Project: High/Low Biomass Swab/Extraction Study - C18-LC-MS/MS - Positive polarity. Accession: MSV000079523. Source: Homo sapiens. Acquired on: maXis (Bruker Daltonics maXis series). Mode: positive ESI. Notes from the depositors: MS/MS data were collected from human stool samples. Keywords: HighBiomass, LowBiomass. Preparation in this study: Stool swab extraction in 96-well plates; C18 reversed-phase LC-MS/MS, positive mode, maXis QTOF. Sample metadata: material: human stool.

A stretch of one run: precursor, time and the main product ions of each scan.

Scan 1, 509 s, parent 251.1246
80.9472:87 126.9855:100 132.9783:91 133.0701:63 136.0776:62 170.1158:85 192.0910:79 193.1948:69 211.1181:63 229.9932:81

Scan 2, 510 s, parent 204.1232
101.0609:25 123.0619:23 123.0773:30 124.0874:33 130.0848:73 144.1040:32 162.1036:33 162.9082:32 164.0917:27 204.1207:100

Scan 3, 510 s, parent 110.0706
99.5112:47 108.5168:92 110.0711:100

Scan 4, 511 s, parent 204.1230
116.0689:76 127.9755:72 130.1007:64 161.9670:100 162.1214:64 180.9219:67 186.1065:79 187.1059:85 189.1266:78 190.0710:99

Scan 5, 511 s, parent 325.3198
103.0796:43 129.0981:38 149.0937:33 203.1694:36 268.2651:38 268.2823:38 282.3178:42 283.2600:50 285.2783:100 325.3196:70

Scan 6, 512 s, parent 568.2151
130.0849:18 164.9194:19 172.0986:33 198.0584:18 251.1185:19 253.1060:21 254.1035:27 255.0963:19 337.1064:100 338.1085:26

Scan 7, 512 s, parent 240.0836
88.0459:19 105.0347:20 133.0759:24 158.0816:21 163.0738:34 164.0842:23 172.0961:100 183.1000:20 193.1645:22 240.0862:36

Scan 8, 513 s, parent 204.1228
87.0433:40 130.0645:36 131.0891:39 131.1711:5 136.0336:46 144.0989:49 176.1166:6 187.1141:33 201.0805:41 204.1225:100

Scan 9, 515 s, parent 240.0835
83.0882:21 87.0452:29 105.0342:26 158.0865:23 163.0739:43 166.0742:24 172.0997:48 181.0585:19 237.9518:25 240.0837:100

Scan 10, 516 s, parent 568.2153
110.0717:14 158.9625:21 164.9181:27 194.0760:18 254.1053:53 272.2598:14 337.1073:100 337.8506:14 338.1125:50 365.1396:18

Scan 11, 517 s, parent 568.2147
138.1333:11 173.1739:10 189.1513:12 252.1375:13 254.0995:13 317.9688:11 321.0464:10 337.1037:100 337.1501:11 365.1285:15

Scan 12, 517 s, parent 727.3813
233.8842:14 337.1050:100 337.1472:14 338.1118:43 339.1016:18 339.3433:14 365.1327:19 413.2728:24 685.4280:22 686.4409:18

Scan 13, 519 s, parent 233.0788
87.0418:14 101.0569:9 107.9707:11 149.0694:9 172.0972:39 172.1209:11 188.1189:10 208.9829:9 215.1468:9 233.0793:100

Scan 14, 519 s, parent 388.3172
80.9490:29 149.0180:30 179.1532:39 236.1363:28 286.8077:28 321.1636:35 321.3382:36 342.7727:36 386.2798:32 388.3200:100

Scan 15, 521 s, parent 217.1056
101.0570:19 132.0584:17 148.0614:22 148.9846:26 157.9914:17 158.0748:16 172.0977:19 199.1232:23 200.1232:28 217.1073:100

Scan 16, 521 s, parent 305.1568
80.9474:15 164.0766:17 184.9097:15 214.8788:24 230.1472:24 247.0983:17 284.8149:14 303.0869:20 303.1415:21 305.1567:100

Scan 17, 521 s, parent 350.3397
151.1156:23 177.1393:18 182.0872:26 193.2040:28 222.0607:18 321.3128:18 322.3230:19 334.3152:20 348.3163:18 350.3423:100

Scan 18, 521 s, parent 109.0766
83.7492:21 109.0769:100

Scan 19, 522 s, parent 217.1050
80.9509:16 108.9877:20 110.0989:11 158.0890:15 162.0684:17 177.1023:19 183.0948:14 200.0755:13 202.0998:21 217.1043:100

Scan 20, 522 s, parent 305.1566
162.9022:24 191.0786:21 201.1512:20 267.0168:16 289.1227:22 293.1937:21 294.1886:21 303.1454:24 303.1761:24 305.1589:100

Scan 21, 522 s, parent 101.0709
89.0057:18 101.0713:100

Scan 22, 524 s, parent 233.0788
129.0959:13 161.0625:11 172.0966:32 173.1043:16 174.1013:14 190.1068:16 190.1835:13 190.9053:19 200.1232:12 233.0780:100

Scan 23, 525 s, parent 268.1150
101.0573:29 107.9646:12 144.9833:12 147.0783:13 172.0958:50 179.0867:13 186.1125:93 241.9615:13 247.2288:20 268.1171:100

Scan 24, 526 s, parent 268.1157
99.0443:17 172.0996:87 183.1778:16 186.1150:96 229.2097:15 240.0938:15 245.0451:15 245.9516:19 253.1690:15 268.1162:100

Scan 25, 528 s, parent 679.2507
142.9365:12 233.0867:10 247.2193:7 261.1077:9 262.1139:8 337.1059:59 338.1110:20 365.1340:100 366.1368:32 406.3380:9

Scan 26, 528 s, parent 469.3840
97.0736:20 161.0245:17 169.1033:21 172.0920:30 235.0957:19 240.0786:21 259.2186:20 337.1057:20 449.1929:19 469.3843:100

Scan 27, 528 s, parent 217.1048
80.9473:22 87.9265:15 139.0952:16 158.0787:33 163.0517:24 172.0970:15 177.0886:18 177.0987:17 189.1046:17 217.1056:100

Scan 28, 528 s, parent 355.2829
87.0469:23 110.0716:22 162.9070:23 164.0866:28 184.8824:44 249.2648:27 331.3044:25 353.1924:23 353.3534:67 355.2834:100

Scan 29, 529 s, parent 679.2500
142.9437:10 154.0627:7 179.0070:7 267.1661:8 337.1053:69 338.1067:17 339.1105:7 365.1367:100 366.1387:22 395.1511:7

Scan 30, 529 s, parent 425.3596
93.9223:16 124.1052:17 171.0482:14 217.0965:14 304.1296:18 311.1247:15 343.1998:15 364.2496:17 423.7711:15 425.3610:100

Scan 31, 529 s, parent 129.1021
113.0621:22 129.1005:100

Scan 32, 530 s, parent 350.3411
137.0535:17 151.0995:31 211.1183:20 211.1848:16 215.1820:21 281.1393:18 309.1989:16 331.2396:16 333.3046:19 350.3412:100

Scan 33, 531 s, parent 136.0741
93.0419:48 95.0607:28 95.0859:7 136.0750:100

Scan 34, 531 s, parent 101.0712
82.9342:13 83.0882:15 101.0698:100

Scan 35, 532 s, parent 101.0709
100.0741:29 101.0704:100 101.1670:6

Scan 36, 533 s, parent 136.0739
94.0612:27 96.0675:23 118.0610:11 136.0724:100

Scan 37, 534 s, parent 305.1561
176.1300:18 200.1487:14 207.1278:16 238.0777:14 249.1303:19 270.1449:14 287.1417:14 303.1044:15 303.1702:13 305.1588:100

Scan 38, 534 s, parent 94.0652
93.0535:23 93.2300:30 94.0438:38 94.0659:100

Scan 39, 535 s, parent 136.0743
109.0748:36 110.0780:46 125.0195:60 136.0773:100

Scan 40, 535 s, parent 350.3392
151.0985:25 197.1698:32 223.2148:39 259.1997:27 269.2534:30 291.1139:26 333.2021:41 333.3091:27 334.3072:25 350.3419:100

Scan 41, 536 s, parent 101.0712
100.4663:50 101.0712:82 101.1050:100

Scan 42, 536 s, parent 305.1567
162.9099:11 166.0974:10 167.0879:12 202.1337:19 206.1590:13 238.0808:10 301.7594:13 303.1465:15 303.1800:15 305.1552:100

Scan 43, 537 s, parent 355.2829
158.0840:19 178.1039:17 190.0466:18 203.1640:26 284.2919:16 312.1779:16 344.3170:19 351.8282:16 353.3539:19 355.2821:100

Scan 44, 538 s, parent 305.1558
134.0904:21 162.9072:18 165.1096:19 179.8379:24 196.0295:28 261.1591:18 264.9836:19 268.1745:19 303.1395:19 305.1566:100

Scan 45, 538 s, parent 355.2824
80.9509:17 109.0976:16 225.1138:14 244.1437:19 297.1695:13 315.2307:13 338.3364:13 353.1501:13 353.3516:31 355.2849:100

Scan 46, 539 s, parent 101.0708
100.0760:4 100.1119:21 101.0708:100 101.1070:22

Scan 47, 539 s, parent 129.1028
110.0446:23 129.1018:100

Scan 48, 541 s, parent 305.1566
87.0397:14 113.0601:18 136.0686:14 165.0154:13 167.1009:16 220.9071:16 238.1178:17 269.1754:17 303.1474:20 305.1569:100

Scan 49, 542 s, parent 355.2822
106.9918:13 162.9073:18 172.1056:12 184.8990:18 210.2008:14 221.0044:15 309.0312:17 353.1933:14 353.3510:32 355.2810:100

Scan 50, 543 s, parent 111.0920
94.0611:17 111.0933:100

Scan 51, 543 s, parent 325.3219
90.9784:87 167.0362:24 182.1917:24 191.1360:23 249.1393:28 263.1321:23 282.3171:30 285.1268:24 323.1799:48 325.3215:100

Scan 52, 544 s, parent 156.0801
95.0470:33 102.0888:25 114.0896:20 115.9661:26 156.0803:100

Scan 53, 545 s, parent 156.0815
112.9141:28 127.9801:6 131.9487:2 137.0302:20 138.0585:13 138.9805:16 156.0821:100

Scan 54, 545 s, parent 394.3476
90.9758:7 147.1242:7 224.0754:12 226.9545:10 234.0727:7 259.0908:7 323.2641:8 337.0981:8 392.2200:7 394.3466:100

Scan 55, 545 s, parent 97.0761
97.0566:50 97.0767:100

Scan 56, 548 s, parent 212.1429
109.0768:21 119.0588:13 120.0763:22 130.0848:13 143.1149:15 149.0645:21 182.0817:21 194.1023:16 196.1046:16 212.1412:100

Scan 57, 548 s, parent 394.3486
80.9472:17 109.1017:16 172.0975:23 195.1313:16 226.9477:17 254.1033:20 323.2491:24 324.1636:18 373.7935:16 394.3444:100

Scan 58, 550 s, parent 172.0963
87.0581:74 112.0811:100 154.1095:56

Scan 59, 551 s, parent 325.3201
90.9746:26 158.9665:40 172.0950:27 188.0400:23 189.0501:29 247.2382:28 267.1238:33 279.9038:28 323.1831:25 325.3214:100

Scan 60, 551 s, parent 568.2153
117.0865:11 190.9135:13 254.1004:19 274.9234:14 337.1042:100 338.1070:27 339.2114:13 340.1824:11 409.7725:12 522.3784:15

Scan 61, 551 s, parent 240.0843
87.0423:42 155.1182:34 158.0881:77 163.0722:80 172.0984:93 181.0852:34 184.0833:36 197.0888:36 225.1228:33 240.0853:100

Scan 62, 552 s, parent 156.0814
138.1123:29 156.0800:100

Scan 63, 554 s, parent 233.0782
87.0457:21 94.0629:16 99.0759:14 110.0590:16 111.1002:15 172.0556:18 172.0961:24 178.1353:13 189.1291:15 233.0793:100

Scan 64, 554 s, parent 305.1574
120.0761:13 135.1190:12 140.0417:10 170.9621:11 198.1449:10 246.2135:13 263.0996:11 292.2065:13 303.1348:10 305.1560:100

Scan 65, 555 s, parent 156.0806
113.1041:23 138.0653:35 156.0795:100

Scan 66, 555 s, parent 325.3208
90.9755:46 98.9256:50 158.9632:67 165.0429:49 186.1062:47 212.0934:66 239.1305:45 255.2802:50 296.1759:54 325.3215:100

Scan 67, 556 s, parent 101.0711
98.8465:22 101.0718:100

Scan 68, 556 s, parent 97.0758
97.0402:17 97.0764:100

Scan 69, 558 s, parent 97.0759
81.5890:25 97.0774:100

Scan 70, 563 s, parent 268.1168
87.0422:10 101.0587:13 172.0952:59 186.1112:86 186.1401:10 187.1165:10 192.1079:10 208.0929:13 251.8649:10 268.1166:100

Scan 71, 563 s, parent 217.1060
80.9496:12 82.9488:8 134.0699:8 135.0732:9 148.9872:11 158.0797:12 158.0991:9 200.0756:10 200.1260:10 217.1057:100

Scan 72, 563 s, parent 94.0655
94.0641:100

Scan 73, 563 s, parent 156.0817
91.8778:9 98.0577:21 111.0963:5 113.0728:9 137.1073:8 154.0949:7 156.0824:100

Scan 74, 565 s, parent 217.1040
80.9494:18 90.9726:18 101.0649:14 111.0898:24 136.0822:16 148.9820:20 158.0787:31 177.1152:14 183.0810:14 217.1059:100

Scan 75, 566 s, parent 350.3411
156.1797:16 182.1559:13 224.9585:13 240.0847:14 282.1734:14 291.1644:15 311.1419:23 322.3155:15 348.7614:17 350.3409:100

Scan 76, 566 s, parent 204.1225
82.8708:38 101.0596:60 130.0893:31 135.0059:28 146.0697:32 160.0765:29 162.9045:29 164.1121:33 181.0048:33 204.1205:100

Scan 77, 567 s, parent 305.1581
80.9457:7 180.9944:7 216.1370:8 249.1472:7 263.1616:6 266.1372:6 286.2194:6 287.1216:7 303.1416:15 305.1564:100

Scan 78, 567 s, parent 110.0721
94.0477:10 110.0717:100

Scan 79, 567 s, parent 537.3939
207.1050:10 224.0593:11 226.9546:12 282.2775:9 296.1528:11 337.1001:13 502.7591:11 522.4827:15 535.3340:11 537.3954:100

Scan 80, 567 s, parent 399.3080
136.0755:14 161.1106:18 167.1290:15 190.1371:17 223.1050:15 285.8260:14 312.1744:14 393.8523:15 397.3836:25 399.3075:100

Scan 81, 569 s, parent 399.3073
143.9153:17 157.1380:12 167.0827:16 170.0901:10 188.1165:12 304.1680:10 343.1669:13 397.2052:12 397.2931:13 399.3093:100

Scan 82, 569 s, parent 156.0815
111.0501:14 114.1047:16 115.0922:10 156.0820:100

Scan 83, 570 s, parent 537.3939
84.9213:24 184.8879:21 205.0497:23 219.2137:20 280.2031:22 337.1029:27 338.1009:18 371.1727:21 535.6714:22 537.3929:100

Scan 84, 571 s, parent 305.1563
110.0716:13 124.0897:17 168.0502:12 178.1063:15 191.0646:13 236.9070:12 247.0600:13 261.1388:17 288.0754:13 305.1570:100

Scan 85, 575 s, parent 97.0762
82.5961:26 97.0762:100

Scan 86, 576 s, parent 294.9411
90.9767:84 119.0615:58 158.9658:100 167.9968:40 180.1853:40 200.1351:48 226.9541:76 235.2431:56 277.2568:40 293.1775:50

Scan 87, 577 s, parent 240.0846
97.0993:17 158.0847:18 163.0758:18 165.0767:20 167.0829:17 172.0977:44 173.0958:17 194.1970:18 222.1174:17 240.0882:100

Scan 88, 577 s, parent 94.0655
94.0666:100 94.4454:11

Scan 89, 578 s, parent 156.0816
113.0749:23 138.0634:5 156.0829:100

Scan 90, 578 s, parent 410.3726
90.9775:51 132.9901:53 166.1025:57 175.1499:49 268.1162:58 268.1586:46 368.3825:43 376.3212:59 408.2411:44 410.3739:100

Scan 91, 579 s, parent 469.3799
172.1008:17 225.0783:20 233.1007:18 238.1177:19 252.8788:18 263.9783:19 290.1684:18 305.1815:17 467.4034:97 469.3800:100

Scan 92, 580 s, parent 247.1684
80.9509:21 116.0433:23 124.0880:100 147.1050:26 148.0842:22 172.0968:62 177.1552:22 187.1185:22 205.1268:24 219.1727:23

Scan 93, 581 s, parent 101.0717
83.0591:15 93.1301:25 101.0704:100

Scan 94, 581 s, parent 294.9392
90.9775:72 111.1338:44 133.0885:40 158.9603:50 172.1002:41 193.1617:46 226.9548:100 239.1523:40 269.1651:47 293.2716:44

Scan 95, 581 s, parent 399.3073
167.0813:14 168.1250:12 192.9020:12 254.1016:14 271.0995:12 279.1791:12 330.2306:13 355.2220:15 383.2587:14 399.3092:100

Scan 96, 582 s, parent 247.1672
100.0720:38 101.0569:36 124.0866:100 125.0905:35 186.1107:37 204.0914:54 205.1153:31 206.1387:38 218.1112:31 247.1638:63

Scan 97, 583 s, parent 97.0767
88.5729:2 97.0755:100

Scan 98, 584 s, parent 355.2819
83.0865:13 96.9270:16 116.9318:15 124.0944:16 158.9352:17 166.0950:18 227.9570:14 338.3484:17 353.3523:25 355.2827:100

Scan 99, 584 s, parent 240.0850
147.0738:14 156.1105:26 159.0606:21 163.0822:24 172.0972:100 173.1010:16 181.0748:26 198.2267:21 199.0001:18 240.0825:61

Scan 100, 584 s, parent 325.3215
90.9772:90 106.9529:62 139.1519:50 158.9636:56 185.1642:43 219.1730:39 228.0891:45 307.1193:44 323.3110:68 325.3184:100
